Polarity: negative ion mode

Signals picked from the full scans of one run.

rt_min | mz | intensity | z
18.25 | 449.679 | 3.0e1 | -
18.33 | 100.966 | 2.9e1 | -
18.35 | 248.938 | 3.4e1 | -
18.35 | 364.713 | 2.7e1 | -
18.35 | 361.713 | 2.7e1 | -
18.37 | 301.783 | 2.8e1 | -
18.43 | 304.785 | 5.4e1 | -
18.48 | 246.934 | 3.3e1 | -
18.50 | 306.786 | 4.6e1 | -
18.50 | 250.940 | 3.8e1 | -
18.57 | 301.778 | 2.7e1 | -
18.59 | 305.778 | 3.9e1 | -
18.60 | 248.934 | 4.1e1 | -
18.60 | 303.785 | 3.4e1 | -
18.88 | 146.895 | 2.6e1 | -
18.99 | 301.784 | 2.6e1 | -
19.08 | 250.941 | 4.1e1 | -
19.25 | 306.777 | 3.0e1 | -
19.32 | 302.785 | 2.8e1 | -
19.39 | 246.933 | 3.4e1 | -
